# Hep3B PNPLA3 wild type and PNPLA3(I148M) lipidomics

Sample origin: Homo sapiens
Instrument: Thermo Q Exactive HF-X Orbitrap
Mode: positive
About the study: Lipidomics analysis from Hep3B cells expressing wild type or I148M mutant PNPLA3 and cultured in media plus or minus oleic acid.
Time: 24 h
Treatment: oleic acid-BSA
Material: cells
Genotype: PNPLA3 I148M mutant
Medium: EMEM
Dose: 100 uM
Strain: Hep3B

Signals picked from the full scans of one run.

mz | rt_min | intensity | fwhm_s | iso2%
667.6133 | 13.97 | 2.0e6 | 72 | -
619.5293 | 13.97 | 1.7e6 | 7 | -
657.5926 | 13.97 | 1.4e6 | 70 | -
699.6032 | 13.97 | 1.4e6 | 67 | -
274.2738 | 13.99 | 2.2e6 | 58 | -
663.5663 | 13.99 | 9.8e5 | 7 | -
313.3210 | 13.99 | 8.4e5 | 62 | -
352.2455 | 13.99 | 6.9e5 | 24 | -
452.3942 | 13.99 | 6.0e5 | 52 | -
703.6257 | 14.00 | 2.9e6 | 66 | -
271.1514 | 14.00 | 7.9e5 | 27 | -
723.6014 | 14.02 | 3.3e6 | 32 | -
665.5981 | 14.02 | 1.9e6 | 70 | -
707.6053 | 14.02 | 1.6e6 | 31 | 13
1012.9088 | 14.02 | 9.0e5 | 17 | -
665.6549 | 14.03 | 1.9e6 | 71 | -
700.6064 | 14.03 | 6.6e5 | 38 | -
725.6871 | 14.03 | 6.4e5 | 20 | -
745.6553 | 14.05 | 3.8e6 | 26 | 10
1027.9123 | 14.05 | 1.1e6 | 27 | -
704.6304 | 14.05 | 7.2e5 | 52 | -
822.5986 | 14.06 | 4.7e6 | 9 | -
729.6608 | 14.06 | 2.1e6 | 27 | -
1011.9057 | 14.06 | 1.1e6 | 19 | -
687.6309 | 14.08 | 1.2e6 | 73 | -
769.5908 | 14.09 | 8.0e5 | 28 | -
818.5661 | 14.11 | 2.7e6 | 8 | -
641.5974 | 14.11 | 1.1e6 | 16 | -
660.5560 | 14.11 | 7.8e5 | 6 | -
658.6246 | 14.11 | 7.8e5 | 14 | -
840.5476 | 14.11 | 5.6e5 | 6 | -
742.5717 | 14.11 | 5.3e5 | 26 | -
1592.1637 | 14.11 | 4.9e5 | 5 | -
655.5654 | 14.13 | 1.7e6 | 7 | -
665.5117 | 14.13 | 8.8e5 | 7 | -
640.5630 | 14.13 | 8.0e5 | 6 | -
618.5814 | 14.13 | 6.0e5 | 6 | -
768.5876 | 14.14 | 1.6e6 | 28 | -
666.6583 | 14.14 | 1.1e6 | 65 | -
827.6331 | 14.14 | 7.5e5 | 28 | -
846.6000 | 14.16 | 5.1e6 | 7 | -
910.6350 | 14.16 | 8.3e5 | 6 | -
1566.1469 | 14.16 | 6.8e5 | 4 | 35
792.5506 | 14.17 | 3.3e6 | 8 | -
712.5871 | 14.17 | 2.9e6 | 7 | 16
686.5731 | 14.17 | 2.8e6 | 10 | 16
691.5270 | 14.17 | 2.6e6 | 9 | 19
629.5500 | 14.17 | 2.5e6 | 7 | -
717.5421 | 14.17 | 2.3e6 | 6 | -
773.6238 | 14.17 | 1.7e6 | 26 | -
707.4987 | 14.17 | 1.5e6 | 10 | -
633.5811 | 14.17 | 6.5e5 | 8 | -
866.2014 | 14.17 | 5.8e5 | 10 | -
814.5334 | 14.17 | 5.6e5 | 6 | -
733.5165 | 14.19 | 9.7e5 | 7 | -
1540.1323 | 14.19 | 5.6e5 | 5 | -
888.6465 | 14.20 | 2.2e6 | 13 | -
860.6137 | 14.20 | 1.0e6 | 13 | -
1353.8615 | 14.20 | 9.4e5 | 7 | 38
868.1996 | 14.20 | 6.7e5 | 6 | -
732.5892 | 14.20 | 6.6e5 | 23 | -
717.6133 | 14.20 | 5.9e5 | 49 | -
867.2016 | 14.20 | 5.5e5 | 6 | -
1120.7711 | 14.22 | 1.5e6 | 8 | 32
807.6345 | 14.23 | 2.8e6 | 11 | 15
614.5478 | 14.23 | 1.6e6 | 6 | -
818.6028 | 14.23 | 5.6e5 | 8 | -
592.5659 | 14.25 | 1.9e6 | 6 | -
574.5553 | 14.25 | 1.9e6 | 6 | -
758.6053 | 14.25 | 9.8e5 | 32 | -
796.6205 | 14.26 | 5.7e6 | 13 | 15
636.5555 | 14.26 | 2.8e6 | 11 | 14
890.6619 | 14.26 | 2.6e6 | 14 | 25
1152.7987 | 14.26 | 1.0e6 | 5 | -
781.6200 | 14.28 | 3.7e6 | 8 | 14
832.6541 | 14.28 | 2.4e6 | 7 | -
848.6150 | 14.28 | 2.1e6 | 9 | -
822.6367 | 14.28 | 2.0e6 | 12 | -
946.5697 | 14.28 | 7.8e5 | 7 | -
1429.1177 | 14.28 | 7.5e5 | 8 | -
1575.2109 | 14.28 | 5.3e5 | 5 | -
610.5395 | 14.29 | 4.9e6 | 5 | -
1398.1490 | 14.29 | 2.4e6 | 6 | 55
878.5863 | 14.29 | 1.7e6 | 6 | -
626.5138 | 14.29 | 1.5e6 | 5 | -
346.3327 | 14.29 | 1.5e6 | 5 | -
1198.0900 | 14.29 | 1.4e6 | 5 | -
800.1073 | 14.29 | 8.4e5 | 11 | -
789.7288 | 14.29 | 8.0e5 | 5 | -
852.6465 | 14.29 | 7.0e5 | 12 | -
826.5717 | 14.31 | 4.5e6 | 11 | 25
605.5832 | 14.31 | 4.2e6 | 7 | -
570.5467 | 14.31 | 1.8e6 | 7 | -
299.2578 | 14.31 | 1.5e6 | 5 | -
683.5001 | 14.31 | 1.3e6 | 4 | -
862.6299 | 14.31 | 1.1e6 | 9 | -
1455.1315 | 14.31 | 1.1e6 | 5 | -
844.5807 | 14.31 | 1.0e6 | 6 | -
800.5548 | 14.31 | 7.1e5 | 5 | -
813.1156 | 14.31 | 6.2e5 | 3 | -
230.1235 | 14.31 | 4.8e5 | 10 | -
820.5843 | 14.32 | 2.9e6 | 7 | -
1424.1608 | 14.32 | 1.5e6 | 4 | -
858.6681 | 14.32 | 1.3e6 | 11 | -
1611.2096 | 14.32 | 1.1e6 | 6 | -
659.5125 | 14.32 | 6.4e5 | 5 | -
667.5270 | 14.34 | 2.2e6 | 7 | -
853.5892 | 14.34 | 1.8e6 | 8 | -
681.5806 | 14.34 | 6.1e5 | 8 | -
662.5712 | 14.35 | 7.1e6 | 6 | 13
788.7011 | 14.35 | 5.1e6 | 24 | -
814.7203 | 14.35 | 4.6e6 | 15 | -
866.6534 | 14.35 | 2.0e6 | 9 | -
788.7506 | 14.35 | 1.5e6 | 7 | -
598.5398 | 14.35 | 9.5e5 | 6 | -
763.6401 | 14.35 | 8.9e5 | 4 | -
720.5533 | 14.36 | 6.9e6 | 8 | -
833.6511 | 14.36 | 3.5e6 | 11 | -
645.5446 | 14.36 | 1.2e6 | 6 | -
816.5462 | 14.36 | 8.7e5 | 8 | -
579.5342 | 14.36 | 7.7e5 | 6 | -
794.5664 | 14.38 | 7.0e6 | 7 | -
1602.2405 | 14.38 | 5.4e6 | 11 | 46
852.5873 | 14.38 | 2.8e6 | 10 | -
1628.2576 | 14.38 | 2.3e6 | 11 | 71
203.6541 | 14.38 | 1.3e6 | 16 | -
1550.2056 | 14.38 | 1.3e6 | 11 | -
203.9054 | 14.38 | 6.7e5 | 16 | -
815.0479 | 14.38 | 6.2e5 | 6 | -
1586.2081 | 14.39 | 6.2e6 | 7 | 52
1544.1617 | 14.39 | 4.9e6 | 5 | 49
815.7235 | 14.39 | 2.2e6 | 9 | -
822.4865 | 14.39 | 1.3e6 | 11 | -
1609.1905 | 14.39 | 1.0e6 | 5 | -
766.6108 | 14.39 | 8.0e5 | 7 | -
814.5410 | 14.41 | 3.5e6 | 16 | -
821.4700 | 14.41 | 2.3e6 | 12 | -
214.4691 | 14.41 | 2.1e6 | 11 | -
808.8675 | 14.41 | 1.3e6 | 11 | -
778.9017 | 14.41 | 1.1e6 | 6 | -
766.3432 | 14.41 | 1.1e6 | 7 | -
814.5613 | 14.42 | 3.2e6 | 12 | -
1583.1768 | 14.42 | 1.2e6 | 11 | -
203.9100 | 14.42 | 6.6e5 | 10 | -
1577.2288 | 14.44 | 3.3e6 | 24 | -
818.6425 | 14.44 | 3.3e6 | 10 | -
795.1313 | 14.44 | 3.1e6 | 8 | -
807.8746 | 14.44 | 2.2e6 | 13 | -
796.1465 | 14.44 | 1.7e6 | 16 | -
203.6594 | 14.44 | 9.0e5 | 19 | -
1541.1355 | 14.44 | 8.0e5 | 8 | -
815.0632 | 14.45 | 7.7e5 | 15 | -
808.6657 | 14.45 | 6.9e5 | 7 | -
746.9464 | 14.47 | 1.0e6 | 8 | -
624.5550 | 14.47 | 9.5e5 | 9 | -
1584.1814 | 14.47 | 7.0e5 | 8 | -
1576.2248 | 14.48 | 4.3e6 | 22 | -
782.1816 | 14.48 | 3.1e6 | 13 | -
740.6439 | 14.48 | 2.9e6 | 8 | -
1508.1619 | 14.48 | 1.7e6 | 13 | 38
783.1708 | 14.48 | 1.7e6 | 12 | -
753.5823 | 14.48 | 1.4e6 | 5 | -
741.6335 | 14.48 | 1.4e6 | 5 | -
1514.1122 | 14.50 | 2.4e6 | 7 | 53
846.6113 | 14.50 | 1.8e6 | 14 | -
1582.1749 | 14.50 | 1.1e6 | 14 | -
789.0282 | 14.50 | 9.7e5 | 10 | -
302.7923 | 14.50 | 9.0e5 | 18 | -
830.5209 | 14.50 | 8.9e5 | 9 | -
784.5207 | 14.50 | 8.0e5 | 11 | -
790.5358 | 14.50 | 7.3e5 | 8 | -
1578.2327 | 14.51 | 2.1e6 | 21 | -
716.5533 | 14.51 | 9.4e5 | 39 | -
778.5754 | 14.51 | 9.4e5 | 9 | -
746.2021 | 14.51 | 7.9e5 | 4 | -
788.5296 | 14.53 | 3.7e6 | 12 | -
1354.8927 | 14.53 | 3.1e6 | 8 | 38
795.1334 | 14.53 | 2.0e6 | 4 | -
789.5505 | 14.53 | 1.7e6 | 19 | -
1568.1632 | 14.53 | 1.5e6 | 5 | -
1590.1667 | 14.53 | 1.3e6 | 6 | -
659.5969 | 14.53 | 1.3e6 | 11 | -
788.2146 | 14.53 | 9.5e5 | 19 | -
813.1160 | 14.53 | 9.4e5 | 11 | -
825.6118 | 14.53 | 7.9e5 | 11 | -
784.5842 | 14.54 | 6.2e6 | 12 | -
1337.8660 | 14.54 | 5.1e6 | 7 | 33
789.7039 | 14.54 | 2.6e6 | 27 | -
1359.8478 | 14.54 | 2.4e6 | 8 | -
815.7241 | 14.54 | 1.2e6 | 12 | -
1556.1597 | 14.54 | 1.1e6 | 16 | -
780.5883 | 14.54 | 1.1e6 | 6 | -
788.7506 | 14.54 | 1.0e6 | 11 | -
789.7286 | 14.54 | 1.0e6 | 15 | -
797.6255 | 14.54 | 7.0e5 | 8 | -
800.1074 | 14.56 | 7.5e5 | 13 | -
681.5811 | 14.56 | 5.8e5 | 3 | -
1150.7824 | 14.57 | 5.8e6 | 7 | 30
214.4723 | 14.57 | 1.7e6 | 27 | -
790.5589 | 14.57 | 1.4e6 | 46 | -
